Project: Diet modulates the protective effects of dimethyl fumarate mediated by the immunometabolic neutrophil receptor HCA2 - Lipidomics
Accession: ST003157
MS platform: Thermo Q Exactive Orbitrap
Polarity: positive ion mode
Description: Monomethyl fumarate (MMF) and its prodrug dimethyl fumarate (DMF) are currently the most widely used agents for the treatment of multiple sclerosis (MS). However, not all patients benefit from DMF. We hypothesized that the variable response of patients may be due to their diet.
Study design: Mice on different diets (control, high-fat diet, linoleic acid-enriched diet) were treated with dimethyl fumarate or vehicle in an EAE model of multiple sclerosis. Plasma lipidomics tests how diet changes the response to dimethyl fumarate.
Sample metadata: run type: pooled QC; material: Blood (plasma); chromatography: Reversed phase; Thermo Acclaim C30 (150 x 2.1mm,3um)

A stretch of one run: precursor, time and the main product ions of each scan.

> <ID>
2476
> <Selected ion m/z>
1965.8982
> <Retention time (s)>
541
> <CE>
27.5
# peak_mz,abundance (%)
145.2741,17.3
146.9819,40.5
184.0735,98.7
197.6031,17.5
198.0895,27.7
263.9047,21.0
361.8333,25.1
499.3924,21.8
529.6577,28.5
597.4902,100.0
621.4916,88.8
622.5015,27.6
647.5045,60.7
721.4771,34.9
722.4697,26.5
745.4735,50.1
780.5595,53.4
804.5493,50.4
$$$$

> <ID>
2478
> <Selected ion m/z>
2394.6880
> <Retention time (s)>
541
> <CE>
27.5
# peak_mz,abundance (%)
184.0736,80.5
189.4288,46.2
227.7351,58.9
359.3286,79.3
407.6996,60.9
467.7764,95.9
648.5100,90.9
675.9896,91.5
830.5786,93.2
1770.2197,100.0
2212.3540,89.2
$$$$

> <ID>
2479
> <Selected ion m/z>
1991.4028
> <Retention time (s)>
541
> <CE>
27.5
# peak_mz,abundance (%)
146.9814,45.0
184.0738,91.0
197.4790,36.0
233.4430,40.1
240.7033,46.9
349.8594,45.4
593.1953,67.0
597.4911,84.3
621.4846,74.6
647.5120,61.8
721.4868,67.4
780.5563,100.0
844.4664,64.1
983.5690,55.1
1816.1934,63.2
$$$$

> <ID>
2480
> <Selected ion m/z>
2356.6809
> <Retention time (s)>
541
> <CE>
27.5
# peak_mz,abundance (%)
184.0745,100.0
188.6871,18.6
198.0889,19.4
295.9389,20.3
340.2343,22.7
467.7922,21.8
575.5124,27.8
597.4901,79.1
598.4923,46.5
647.5062,30.8
722.4907,26.2
771.4927,28.1
780.5587,47.2
781.5567,32.2
894.1829,20.8
953.2333,25.4
1323.5801,27.4
2134.2388,31.6
$$$$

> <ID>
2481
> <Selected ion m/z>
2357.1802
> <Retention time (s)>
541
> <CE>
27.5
# peak_mz,abundance (%)
177.0794,13.2
184.0739,100.0
198.0896,20.0
209.1831,12.7
231.0829,17.3
231.1051,14.5
249.9379,15.3
265.9440,14.4
597.4893,57.7
598.5022,23.9
621.4892,36.6
721.4860,32.2
780.5589,53.3
830.5819,19.8
1083.2367,20.1
1095.1163,19.2
$$$$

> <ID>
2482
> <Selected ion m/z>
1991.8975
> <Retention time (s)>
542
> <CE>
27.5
# peak_mz,abundance (%)
137.3808,39.7
172.4283,45.9
184.0736,55.5
263.1555,63.7
315.0772,58.8
448.9525,62.0
508.1722,100.0
621.5055,78.2
647.5123,94.1
688.3397,95.1
$$$$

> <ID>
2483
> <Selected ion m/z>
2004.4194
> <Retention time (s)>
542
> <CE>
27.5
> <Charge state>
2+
# peak_mz,abundance (%)
308.5903,56.7
316.8941,57.2
331.9582,57.4
389.7352,66.2
711.6797,71.1
1207.6460,76.7
1601.7952,85.5
3860.4573,100.0
$$$$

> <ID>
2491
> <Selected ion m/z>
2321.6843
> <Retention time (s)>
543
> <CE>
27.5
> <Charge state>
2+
# peak_mz,abundance (%)
575.5043,12.8
597.4872,69.0
598.4910,15.0
621.4857,13.5
647.5029,14.3
721.4807,57.4
722.4861,13.3
745.4788,8.3
758.5701,4.0
771.4971,8.1
780.5529,100.0
781.5578,28.4
804.5576,9.9
805.5602,5.9
830.5720,13.3
831.5732,4.6
1538.1184,7.0
1539.1187,4.7
$$$$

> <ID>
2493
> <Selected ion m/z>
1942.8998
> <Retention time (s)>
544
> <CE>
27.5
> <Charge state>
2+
# peak_mz,abundance (%)
575.5069,14.2
576.5077,3.8
597.4878,72.0
598.4950,15.9
621.4886,7.2
647.5060,22.7
648.5058,7.3
721.4808,64.1
722.4851,15.3
745.4802,4.9
771.4934,13.4
780.5534,100.0
781.5587,28.3
782.5611,3.9
804.5545,4.6
830.5682,18.2
831.5732,7.1
1538.0875,4.0
$$$$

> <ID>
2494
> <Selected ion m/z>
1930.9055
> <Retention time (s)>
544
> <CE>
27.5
# peak_mz,abundance (%)
146.9823,54.2
184.0739,75.0
198.0892,16.9
575.5060,30.7
576.5120,8.0
597.4875,100.0
598.4897,41.0
599.5002,7.6
621.4850,24.9
622.4916,9.9
623.5021,9.3
721.4802,53.6
722.4828,30.7
745.4798,9.4
780.5538,55.3
781.5588,26.8
782.5595,6.7
804.5522,10.7
$$$$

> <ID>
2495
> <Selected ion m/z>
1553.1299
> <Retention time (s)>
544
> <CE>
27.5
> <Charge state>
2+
# peak_mz,abundance (%)
478.3341,14.1
502.3331,21.6
575.5057,19.7
597.4887,89.7
598.4891,43.0
599.4968,13.8
647.5054,27.7
721.4851,62.3
722.4871,36.4
758.5658,37.2
759.5800,20.0
771.4909,13.0
780.5527,100.0
781.5533,53.2
782.5633,16.1
830.5707,18.6
831.5847,12.7
1197.2960,12.6
$$$$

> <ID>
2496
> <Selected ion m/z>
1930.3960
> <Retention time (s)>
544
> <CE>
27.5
# peak_mz,abundance (%)
146.9822,52.8
184.0739,27.6
198.0895,10.5
508.3134,5.5
575.5045,26.1
576.5121,9.2
597.4872,100.0
598.4893,30.2
621.4861,25.2
622.4935,9.6
721.4796,57.1
722.4829,20.8
745.4851,13.3
746.4784,5.4
780.5527,59.1
781.5568,26.8
804.5536,9.7
805.5577,6.1
$$$$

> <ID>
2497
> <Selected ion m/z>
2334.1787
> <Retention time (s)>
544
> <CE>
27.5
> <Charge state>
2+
# peak_mz,abundance (%)
575.5034,14.3
597.4877,53.8
598.4977,11.6
599.5060,8.0
621.4889,14.1
647.5024,20.1
721.4808,44.9
722.4844,14.1
745.4769,9.2
771.4939,11.0
773.2922,6.5
780.5543,100.0
781.5632,33.4
804.5550,17.7
806.5667,10.2
830.5734,16.9
831.5818,8.1
4519.6191,8.6
$$$$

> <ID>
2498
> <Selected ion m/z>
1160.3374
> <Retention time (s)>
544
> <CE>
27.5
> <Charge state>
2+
# peak_mz,abundance (%)
184.0739,7.5
429.3880,3.9
563.3984,3.9
575.5061,23.9
576.5098,16.1
597.4871,100.0
598.4927,45.7
599.4992,8.2
721.4799,56.2
722.4786,30.8
723.4854,5.7
780.5548,60.4
781.5564,49.3
782.5594,8.4
883.3064,5.0
1033.9279,4.9
1232.9441,4.7
1261.7489,4.3
$$$$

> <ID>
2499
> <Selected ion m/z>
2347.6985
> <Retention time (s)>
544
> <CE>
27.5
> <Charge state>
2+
# peak_mz,abundance (%)
473.6799,7.1
511.0822,8.3
597.4851,66.2
598.4906,18.7
647.5051,36.9
648.5093,16.2
658.3759,9.2
721.4799,59.2
722.4862,20.1
771.4976,30.7
780.5529,100.0
781.5612,45.8
782.5607,14.9
830.5706,49.4
831.5700,23.6
1095.4952,9.6
1849.4360,12.5
$$$$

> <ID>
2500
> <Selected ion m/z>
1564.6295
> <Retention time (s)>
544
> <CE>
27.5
# peak_mz,abundance (%)
146.9823,10.4
184.0739,100.0
575.5074,3.3
597.4864,8.6
598.4898,4.8
623.5005,3.8
647.5072,3.6
721.4802,5.0
722.4824,3.7
780.5535,4.3
$$$$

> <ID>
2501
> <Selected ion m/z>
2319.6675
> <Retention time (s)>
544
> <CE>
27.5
# peak_mz,abundance (%)
184.0736,100.0
198.0895,36.7
304.6577,9.0
339.1001,9.1
453.8830,10.6
478.3328,33.9
479.3358,15.5
502.3332,34.3
526.3281,12.8
575.5076,22.5
597.4900,36.0
621.4912,16.7
648.6461,15.0
721.4763,22.8
769.4832,12.2
780.5510,19.7
2081.2876,16.1
$$$$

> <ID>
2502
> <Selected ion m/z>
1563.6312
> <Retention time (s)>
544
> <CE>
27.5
# peak_mz,abundance (%)
146.9822,37.3
184.0739,100.0
198.0897,4.5
575.5099,11.1
576.5132,3.9
597.4870,51.8
598.4903,12.7
621.4858,14.4
622.4927,15.5
647.5004,17.8
721.4824,23.4
722.4871,9.1
745.4772,6.3
771.4954,6.3
780.5538,24.3
781.5540,9.5
806.5739,3.9
830.5748,4.6
$$$$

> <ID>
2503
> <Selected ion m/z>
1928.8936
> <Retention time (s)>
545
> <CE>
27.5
# peak_mz,abundance (%)
146.9818,44.3
184.0739,70.8
198.0891,21.5
330.2227,10.4
478.3329,19.8
502.3323,37.6
526.3341,11.7
575.5093,42.4
597.4844,100.0
598.4919,15.7
621.4869,22.5
649.9223,13.9
672.2188,12.4
721.4830,62.4
745.4770,20.7
778.5400,15.5
780.5545,69.0
797.5233,20.0
$$$$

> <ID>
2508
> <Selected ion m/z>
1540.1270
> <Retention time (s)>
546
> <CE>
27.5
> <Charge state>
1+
# peak_mz,abundance (%)
125.0002,3.1
146.9823,5.6
184.0740,100.0
597.4883,4.4
598.4907,3.7
$$$$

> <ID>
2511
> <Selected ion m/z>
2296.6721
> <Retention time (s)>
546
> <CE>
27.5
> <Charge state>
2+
# peak_mz,abundance (%)
575.5052,10.1
597.4872,57.9
598.4901,10.1
721.4803,53.5
722.4832,10.6
772.5896,4.0
780.5540,100.0
781.5566,23.5
1538.1180,9.8
1539.1245,5.2
$$$$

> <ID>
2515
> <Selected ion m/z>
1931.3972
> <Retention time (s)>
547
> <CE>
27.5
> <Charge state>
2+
# peak_mz,abundance (%)
575.5063,15.6
576.5129,5.9
597.4868,75.4
598.4906,29.0
599.4977,5.7
623.5021,15.4
624.5068,6.9
721.4801,64.4
722.4832,27.8
723.4855,5.6
747.4951,13.0
748.5034,6.0
780.5541,100.0
781.5555,48.7
782.5578,11.4
804.5524,4.7
806.5692,18.3
807.5743,8.5
$$$$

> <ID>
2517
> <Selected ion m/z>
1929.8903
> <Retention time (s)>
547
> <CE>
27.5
# peak_mz,abundance (%)
146.9822,45.8
184.0744,13.7
198.0899,20.7
465.2395,6.2
502.3337,8.2
575.5027,23.7
576.5096,7.6
597.4865,100.0
598.4946,16.1
621.4872,26.4
622.4910,6.9
623.5055,8.7
721.4796,57.7
722.4843,11.9
745.4815,10.0
780.5547,64.4
781.5562,16.9
804.5556,10.6
$$$$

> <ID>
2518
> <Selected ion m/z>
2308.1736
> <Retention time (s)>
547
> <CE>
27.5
# peak_mz,abundance (%)
184.0738,55.2
198.0892,33.1
478.3328,28.4
479.3364,11.5
502.3336,37.2
575.5089,31.4
576.5154,13.5
597.4871,100.0
598.4917,22.6
621.4913,23.3
721.4824,71.8
722.4857,10.4
745.4850,16.3
780.5553,95.5
781.5634,24.2
804.5586,17.3
1070.7443,10.9
1156.8115,11.9
$$$$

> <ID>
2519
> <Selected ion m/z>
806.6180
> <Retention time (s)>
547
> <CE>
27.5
# peak_mz,abundance (%)
86.0966,9.2
146.9822,12.2
184.0740,100.0
623.5024,7.1
$$$$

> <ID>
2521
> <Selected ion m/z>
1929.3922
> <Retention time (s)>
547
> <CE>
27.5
# peak_mz,abundance (%)
146.9819,44.7
184.0739,34.3
198.0899,34.9
478.3314,36.6
479.3326,11.0
502.3303,52.1
503.3336,20.3
575.5077,43.2
576.5091,10.1
597.4871,100.0
598.4922,21.8
621.4875,33.0
721.4832,56.0
745.4851,16.4
780.5539,65.4
797.5209,10.3
1170.3252,9.4
1504.0145,12.2
$$$$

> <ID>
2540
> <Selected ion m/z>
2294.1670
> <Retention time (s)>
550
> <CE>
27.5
# peak_mz,abundance (%)
184.0741,100.0
198.0891,65.7
478.3297,97.6
502.3297,99.7
503.3357,27.1
575.5090,45.8
576.5162,17.5
737.4572,20.2
772.6077,15.7
777.5437,54.9
778.0451,42.3
778.5555,24.3
796.5270,36.2
1052.7545,23.7
1156.3185,63.5
1156.8291,49.1
1535.6045,21.4
1669.4052,19.8
$$$$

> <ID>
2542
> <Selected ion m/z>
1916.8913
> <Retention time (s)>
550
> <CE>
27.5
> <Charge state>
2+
# peak_mz,abundance (%)
575.5053,14.1
576.5081,4.0
597.4871,70.9
598.4905,16.2
721.4803,59.3
722.4838,16.6
772.5882,3.2
780.5539,100.0
781.5566,28.7
782.5582,3.2
1538.1167,7.0
1539.1332,4.8
$$$$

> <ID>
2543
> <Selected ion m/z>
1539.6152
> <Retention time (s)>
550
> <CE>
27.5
# peak_mz,abundance (%)
146.9822,100.0
184.0739,78.7
198.0895,11.3
465.2389,4.8
575.5053,23.7
576.5079,16.1
597.4871,89.7
598.4904,60.5
599.4944,7.7
721.4800,44.8
722.4832,32.4
723.4870,3.8
780.5538,35.1
781.5570,30.1
782.5613,6.2
$$$$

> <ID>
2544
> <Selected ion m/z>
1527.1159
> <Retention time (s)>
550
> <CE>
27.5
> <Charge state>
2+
# peak_mz,abundance (%)
478.3296,32.1
502.3309,100.0
503.3356,12.1
575.5079,29.6
597.4875,87.1
598.4854,17.0
721.4792,72.7
722.4765,15.4
758.5719,54.4
759.5802,9.5
772.5859,7.8
780.5514,95.1
781.5488,27.0
1020.2254,8.4
1020.7237,9.4
1036.7828,11.2
1148.3335,28.4
1148.8424,17.2
$$$$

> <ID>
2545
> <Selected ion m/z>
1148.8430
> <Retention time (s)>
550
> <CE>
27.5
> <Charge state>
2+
# peak_mz,abundance (%)
159.0449,8.8
159.6239,9.6
184.0737,100.0
198.4572,10.0
199.1984,10.1
234.5934,10.6
253.6687,9.4
253.8964,11.6
262.1986,10.0
368.5061,11.8
575.5085,12.9
597.4872,26.1
611.7139,11.5
721.4816,25.9
722.4867,13.5
758.5792,23.5
780.5538,14.3
2059.3059,18.1
$$$$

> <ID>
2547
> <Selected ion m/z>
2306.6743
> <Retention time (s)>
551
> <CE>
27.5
# peak_mz,abundance (%)
184.0739,66.1
198.0894,45.3
478.3318,27.5
502.3311,45.4
503.3355,11.5
513.8174,8.1
575.5043,41.4
576.5078,12.2
597.4860,100.0
598.4908,30.6
623.5069,15.5
721.4797,60.9
722.4875,26.3
777.5497,10.0
780.5515,71.7
781.5582,40.4
796.5223,11.9
814.0208,9.7
$$$$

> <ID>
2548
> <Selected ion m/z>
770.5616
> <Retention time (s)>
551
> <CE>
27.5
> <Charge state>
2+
# peak_mz,abundance (%)
184.0739,100.0
$$$$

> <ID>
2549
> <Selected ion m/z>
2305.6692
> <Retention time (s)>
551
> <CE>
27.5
# peak_mz,abundance (%)
184.0738,95.5
198.0894,39.8
478.3336,15.2
575.5059,26.4
576.5075,20.1
597.4858,100.0
598.4905,30.3
599.4973,15.5
623.4974,15.3
676.0590,12.5
721.4855,77.9
722.4900,20.4
737.4506,15.4
779.2335,13.3
780.5518,93.7
781.5631,28.7
806.5723,15.2
1781.3683,14.0
$$$$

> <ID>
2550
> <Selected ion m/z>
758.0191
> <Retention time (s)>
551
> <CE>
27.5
# peak_mz,abundance (%)
86.0966,4.1
184.0740,100.0
$$$$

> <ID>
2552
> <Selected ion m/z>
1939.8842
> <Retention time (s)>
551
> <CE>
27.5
# peak_mz,abundance (%)
146.9814,21.6
151.6999,7.0
184.0738,100.0
198.0893,44.2
478.3310,54.2
502.3316,64.5
504.3462,16.3
575.5102,15.5
597.4905,29.2
686.9395,13.7
1531.4182,15.8
$$$$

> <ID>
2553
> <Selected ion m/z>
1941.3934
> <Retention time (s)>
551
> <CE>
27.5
# peak_mz,abundance (%)
146.9818,20.5
184.0742,75.4
198.0893,59.6
478.3305,67.7
479.3354,27.1
502.3313,100.0
503.3351,32.2
504.3484,30.7
575.5051,33.5
597.4896,26.1
721.4828,26.5
780.5598,21.4
796.5275,18.8
797.5230,16.8
822.5250,16.9
1169.8431,22.1
1170.3347,14.0
1569.8175,13.8
$$$$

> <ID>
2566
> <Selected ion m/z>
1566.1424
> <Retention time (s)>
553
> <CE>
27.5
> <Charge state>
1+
# peak_mz,abundance (%)
146.9822,12.0
184.0740,100.0
198.0895,3.4
597.4869,6.2
598.4912,5.8
623.5034,6.9
624.5058,5.5
721.4794,3.5
722.4833,3.0
748.4998,3.2
781.5571,3.3
$$$$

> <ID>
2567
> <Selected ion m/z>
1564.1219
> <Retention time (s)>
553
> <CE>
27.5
# peak_mz,abundance (%)
146.9822,94.1
184.0739,43.8
198.0895,14.4
465.2390,6.8
575.5044,24.6
597.4871,100.0
598.4915,9.5
601.5204,21.6
621.4852,7.6
622.4921,3.8
623.5026,92.5
624.5096,4.0
721.4804,49.5
722.4853,4.7
747.4958,43.1
780.5535,45.5
781.5596,4.7
806.5689,42.1
$$$$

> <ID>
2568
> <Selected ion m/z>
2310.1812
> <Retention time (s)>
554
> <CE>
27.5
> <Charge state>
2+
# peak_mz,abundance (%)
575.5062,10.4
576.5109,4.3
597.4875,58.5
598.4909,17.8
623.5026,12.5
624.5053,4.0
721.4805,55.7
722.4847,18.8
747.4963,9.6
772.5863,4.6
780.5539,100.0
781.5576,34.6
782.5607,4.9
806.5701,20.3
807.5732,6.6
1538.1248,6.8
1539.1129,5.2
1564.1359,3.7
$$$$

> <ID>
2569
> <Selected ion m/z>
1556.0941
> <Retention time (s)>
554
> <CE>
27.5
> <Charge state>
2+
# peak_mz,abundance (%)
478.3295,26.4
479.3337,7.8
502.3305,100.0
503.3331,22.6
504.3438,14.2
575.5053,18.4
597.4864,7.6
680.2474,10.5
758.5779,7.4
806.5735,7.4
812.4957,15.1
813.4996,8.1
1164.3107,7.5
1164.8268,13.6
1165.3175,8.6
1177.3351,19.4
1177.8224,59.9
1178.3210,26.1
$$$$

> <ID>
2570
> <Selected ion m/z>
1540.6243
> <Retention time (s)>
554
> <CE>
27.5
# peak_mz,abundance (%)
125.0002,3.9
146.9822,10.8
184.0739,100.0
198.0896,3.5
597.4868,7.5
598.4902,6.3
721.4801,3.4
722.4831,3.5
781.5573,3.3
$$$$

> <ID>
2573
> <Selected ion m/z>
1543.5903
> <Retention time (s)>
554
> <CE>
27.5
# peak_mz,abundance (%)
125.0002,3.7
184.0739,100.0
185.0773,6.4
$$$$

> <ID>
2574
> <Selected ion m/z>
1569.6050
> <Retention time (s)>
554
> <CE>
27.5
# peak_mz,abundance (%)
184.0739,100.0
185.0774,6.6
$$$$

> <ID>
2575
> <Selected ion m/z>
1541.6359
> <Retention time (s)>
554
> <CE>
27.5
# peak_mz,abundance (%)
184.0739,100.0
$$$$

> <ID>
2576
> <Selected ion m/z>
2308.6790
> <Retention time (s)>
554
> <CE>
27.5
# peak_mz,abundance (%)
184.0739,87.0
185.0757,7.0
198.0895,19.0
210.2792,7.3
325.7499,7.6
386.8510,7.3
388.4124,9.0
575.5079,23.4
597.4875,96.9
598.4938,15.4
621.4933,13.1
623.5071,22.0
721.4824,69.2
722.4836,12.6
747.5027,10.7
780.5545,100.0
781.5567,13.7
806.5733,11.9
$$$$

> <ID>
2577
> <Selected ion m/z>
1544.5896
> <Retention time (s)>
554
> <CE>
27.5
# peak_mz,abundance (%)
125.0002,3.3
184.0739,100.0
185.0773,12.3
$$$$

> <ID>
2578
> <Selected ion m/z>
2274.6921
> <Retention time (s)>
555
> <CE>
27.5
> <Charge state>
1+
# peak_mz,abundance (%)
184.0739,100.0
465.2651,3.0
738.6219,3.7
758.5793,10.3
759.5763,3.3
1265.6638,3.9
$$$$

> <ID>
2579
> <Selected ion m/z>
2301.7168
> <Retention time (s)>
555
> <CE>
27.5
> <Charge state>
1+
# peak_mz,abundance (%)
184.0739,100.0
185.0774,5.7
198.0894,3.8
597.4847,6.9
598.4910,3.5
721.4808,4.2
758.5743,6.5
759.5793,3.2
780.5547,5.6
781.5616,3.5
$$$$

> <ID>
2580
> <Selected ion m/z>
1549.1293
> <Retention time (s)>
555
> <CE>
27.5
# peak_mz,abundance (%)
146.9823,4.9
184.0740,100.0
185.0768,4.6
186.0780,3.0
502.3312,4.7
597.4843,3.9
$$$$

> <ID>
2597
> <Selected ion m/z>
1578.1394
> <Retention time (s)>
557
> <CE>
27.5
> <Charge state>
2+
# peak_mz,abundance (%)
575.5013,9.2
576.5095,4.6
597.4874,36.1
598.4909,16.1
601.5204,17.1
602.5256,7.4
623.5026,100.0
624.5067,37.5
625.5125,4.7
721.4775,23.2
722.4877,10.2
747.4958,65.2
748.4977,28.4
780.5534,36.8
781.5583,16.7
806.5695,86.3
807.5724,38.8
808.5745,6.1
$$$$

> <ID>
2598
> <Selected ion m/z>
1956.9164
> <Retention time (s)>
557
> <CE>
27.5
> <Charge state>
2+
# peak_mz,abundance (%)
575.5070,12.8
597.4872,60.5
598.4904,19.2
601.5195,15.2
621.4883,5.6
623.5026,74.6
624.5059,23.0
721.4799,55.4
722.4847,18.5
747.4953,66.0
748.4962,19.4
780.5536,81.8
781.5551,29.9
804.5551,4.3
806.5691,100.0
807.5740,32.6
1564.1372,5.0
1565.1144,5.9
$$$$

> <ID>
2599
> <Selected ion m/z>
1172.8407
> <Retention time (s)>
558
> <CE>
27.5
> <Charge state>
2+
# peak_mz,abundance (%)
198.0889,5.7
465.2398,6.2
575.5056,22.6
576.5118,6.5
597.4871,100.0
598.4905,25.1
601.5204,13.2
602.5204,3.2
623.5029,50.9
624.5036,14.4
721.4793,64.8
722.4843,20.4
747.4951,28.7
748.4982,10.8
780.5535,73.8
781.5596,23.3
806.5694,37.2
807.5723,13.1
$$$$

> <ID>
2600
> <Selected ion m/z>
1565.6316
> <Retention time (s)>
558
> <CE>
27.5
# peak_mz,abundance (%)
146.9822,100.0
184.0739,82.7
198.0895,14.9
575.5051,18.6
597.4870,70.8
598.4904,44.5
601.5195,14.5
602.5241,13.4
623.5029,73.6
624.5060,48.9
721.4791,30.6
722.4846,24.1
747.4962,33.2
748.4988,24.4
780.5530,30.4
781.5563,22.8
806.5698,28.2
807.5718,22.8
$$$$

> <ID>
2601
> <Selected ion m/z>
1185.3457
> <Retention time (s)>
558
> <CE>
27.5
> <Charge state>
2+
# peak_mz,abundance (%)
198.0897,4.5
465.2397,5.7
575.5065,11.4
597.4869,46.1
598.4917,15.1
601.5205,18.3
602.5253,6.0
623.5027,100.0
624.5062,23.4
721.4775,29.5
722.4875,8.5
747.4962,57.8
748.4972,14.8
780.5539,33.5
781.5551,12.5
806.5693,60.4
807.5731,19.7
$$$$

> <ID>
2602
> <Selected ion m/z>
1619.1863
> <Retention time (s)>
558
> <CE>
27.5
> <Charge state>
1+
# peak_mz,abundance (%)
124.9996,3.8
146.9815,5.0
184.0739,100.0
185.0771,5.8
597.4880,3.5
623.5002,3.3
$$$$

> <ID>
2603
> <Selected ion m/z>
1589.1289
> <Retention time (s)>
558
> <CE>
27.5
# peak_mz,abundance (%)
146.9822,100.0
184.0736,39.3
198.0899,14.4
575.5093,32.7
597.4873,61.1
598.4899,29.1
601.5208,19.9
621.4884,26.9
623.5040,76.0
624.5078,20.4
647.5029,52.9
721.4849,46.8
747.4940,37.2
748.5029,17.2
771.5018,20.1
780.5568,20.5
806.5751,39.2
1403.9347,15.1
$$$$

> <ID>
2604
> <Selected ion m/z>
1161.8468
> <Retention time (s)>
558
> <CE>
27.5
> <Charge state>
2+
# peak_mz,abundance (%)
175.5832,10.9
183.4452,11.6
184.0741,100.0
184.7571,12.4
187.8749,10.3
196.7625,16.1
325.2410,13.3
399.0420,17.1
409.0526,16.7
446.6050,16.1
579.3584,17.2
597.4911,54.7
598.4930,28.7
721.4743,21.5
780.5533,33.6
781.5595,21.1
$$$$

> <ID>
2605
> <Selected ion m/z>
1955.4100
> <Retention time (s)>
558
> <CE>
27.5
# peak_mz,abundance (%)
146.9822,97.7
184.0736,52.7
198.0895,22.1
575.5082,16.6
597.4870,100.0
598.4934,23.4
601.5246,19.9
621.4897,40.7
623.5031,82.0
721.4817,70.4
722.4865,17.3
745.4865,15.3
747.4991,41.9
748.4966,18.0
780.5522,68.0
781.5567,16.0
806.5711,42.8
1618.2076,15.9
$$$$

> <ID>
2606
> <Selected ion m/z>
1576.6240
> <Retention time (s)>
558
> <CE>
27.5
# peak_mz,abundance (%)
146.9822,100.0
184.0739,99.3
198.0892,12.0
440.5435,8.9
465.2404,8.9
559.0394,8.3
597.4877,62.3
598.4847,11.2
601.5204,22.0
621.4925,21.8
623.5001,78.8
624.5040,14.2
636.1927,8.9
647.5055,25.9
721.4802,41.3
747.4916,38.9
780.5521,34.3
806.5746,47.8
$$$$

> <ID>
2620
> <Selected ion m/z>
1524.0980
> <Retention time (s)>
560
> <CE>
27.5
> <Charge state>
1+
# peak_mz,abundance (%)
125.0002,3.5
184.0739,100.0
758.5704,3.1
$$$$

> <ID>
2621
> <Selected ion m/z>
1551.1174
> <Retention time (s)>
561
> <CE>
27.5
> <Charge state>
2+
# peak_mz,abundance (%)
284.1461,6.4
293.9468,6.8
575.5093,17.9
597.4881,93.9
598.4908,16.1
623.5003,34.6
657.6155,7.5
721.4778,62.2
747.4977,23.1
780.5523,100.0
780.6886,9.4
781.5690,10.4
784.5863,68.9
785.5885,49.7
806.5772,34.1
2957.1565,11.7
$$$$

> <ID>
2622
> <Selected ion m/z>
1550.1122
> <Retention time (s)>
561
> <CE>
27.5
# peak_mz,abundance (%)
184.0739,100.0
$$$$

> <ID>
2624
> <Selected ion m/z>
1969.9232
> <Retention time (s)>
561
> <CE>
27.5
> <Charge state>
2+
# peak_mz,abundance (%)
575.5068,9.9
597.4877,33.9
598.4937,14.5
601.5192,15.2
602.5250,6.7
623.5025,86.5
624.5053,23.2
647.5059,7.6
721.4807,24.1
722.4876,10.0
747.4969,58.7
748.4974,22.2
780.5546,40.0
781.5521,17.8
782.5626,6.3
806.5705,100.0
807.5718,39.0
830.5676,7.1
$$$$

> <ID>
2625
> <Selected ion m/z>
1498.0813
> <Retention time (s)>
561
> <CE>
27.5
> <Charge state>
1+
# peak_mz,abundance (%)
125.0005,3.6
184.0739,100.0
185.0777,6.0
$$$$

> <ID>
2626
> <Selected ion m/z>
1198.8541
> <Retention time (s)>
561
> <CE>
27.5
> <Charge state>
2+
# peak_mz,abundance (%)
198.0891,3.1
465.2375,4.4
597.4857,3.9
598.4893,4.4
601.5203,20.3
602.5222,4.0
623.5029,100.0
624.5062,26.8
625.5121,6.0
647.5004,6.5
648.5064,4.9
686.2236,3.2
747.4961,54.9
748.4990,19.4
772.4992,3.3
780.5573,4.3
806.5707,63.1
807.5761,24.7
$$$$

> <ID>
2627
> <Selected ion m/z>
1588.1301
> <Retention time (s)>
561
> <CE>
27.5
# peak_mz,abundance (%)
146.9820,100.0
184.0734,41.8
198.0890,14.6
508.1801,15.2
597.4888,66.9
601.5150,17.3
621.4834,63.2
623.5062,71.2
647.5036,43.5
721.4845,32.3
745.4857,28.4
747.4972,32.8
771.5059,23.9
780.5454,21.1
781.5655,15.2
806.5743,31.1
985.6723,15.2
1478.7375,15.4
$$$$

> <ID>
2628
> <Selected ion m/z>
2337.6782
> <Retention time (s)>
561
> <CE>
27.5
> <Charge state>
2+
# peak_mz,abundance (%)
575.5085,30.0
597.4796,46.9
598.4944,26.8
623.5012,53.0
624.5103,22.5
721.4774,66.2
722.4856,26.9
747.4974,50.0
748.4985,20.0
780.5537,100.0
781.5581,44.8
782.5571,14.3
806.5674,97.0
807.5679,52.4
808.5773,13.0
2689.2585,16.2
3359.2314,13.8
3514.3142,13.3
$$$$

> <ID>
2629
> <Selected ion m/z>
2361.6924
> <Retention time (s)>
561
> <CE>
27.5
# peak_mz,abundance (%)
161.9112,8.3
184.0736,74.3
198.0895,23.2
240.9430,11.3
343.6720,10.5
597.4880,58.4
598.4937,18.5
601.5234,24.8
623.5034,100.0
624.5084,36.6
721.4811,34.6
747.5013,50.5
748.4961,22.8
780.5582,40.6
806.5646,72.2
807.5627,31.4
863.7728,16.2
$$$$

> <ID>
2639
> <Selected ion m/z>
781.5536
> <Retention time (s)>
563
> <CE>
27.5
# peak_mz,abundance (%)
81.0701,3.0
86.0967,31.1
87.1001,4.6
95.0859,4.1
146.9823,100.0
147.9856,5.7
184.0741,21.3
576.5092,20.5
597.4875,6.3
598.4906,43.4
722.4849,9.3
781.5519,3.5
$$$$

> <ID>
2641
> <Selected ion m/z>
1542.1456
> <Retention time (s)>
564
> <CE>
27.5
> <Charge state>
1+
# peak_mz,abundance (%)
184.0740,100.0
185.0775,10.5
$$$$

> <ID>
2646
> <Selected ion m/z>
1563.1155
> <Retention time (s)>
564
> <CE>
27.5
# peak_mz,abundance (%)
146.9823,92.4
184.0738,54.7
507.6494,16.2
597.4871,100.0
598.4935,38.5
621.4906,51.5
622.4948,33.5
623.5026,39.5
721.4811,32.4
722.4975,16.9
738.2164,14.0
745.4834,17.8
747.5026,23.8
780.5487,30.9
804.5577,20.5
956.2622,15.2
1148.2272,18.2
1378.1252,16.4
$$$$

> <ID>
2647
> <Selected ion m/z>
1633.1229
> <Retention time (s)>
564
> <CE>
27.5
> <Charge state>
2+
# peak_mz,abundance (%)
442.2833,15.3
512.2201,15.3
597.4831,81.5
598.4919,43.8
601.5181,17.3
623.5013,74.4
624.5093,28.5
666.2450,14.7
721.4815,50.9
722.4824,19.2
747.4956,77.8
748.5038,40.9
780.5541,97.1
781.5510,65.0
806.5703,100.0
807.5753,68.7
1379.8394,14.9
2329.9375,19.4
$$$$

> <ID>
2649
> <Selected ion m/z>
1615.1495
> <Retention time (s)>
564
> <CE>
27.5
# peak_mz,abundance (%)
146.9825,91.0
184.0739,39.4
575.5105,20.7
597.4906,50.2
598.4926,27.0
623.5014,100.0
624.5068,42.5
647.5060,39.8
648.5097,34.6
652.0008,19.2
721.4819,23.0
747.4966,30.5
748.5020,18.5
772.5038,21.8
780.5581,28.5
806.5668,37.1
939.9568,18.4
1493.0850,21.7
$$$$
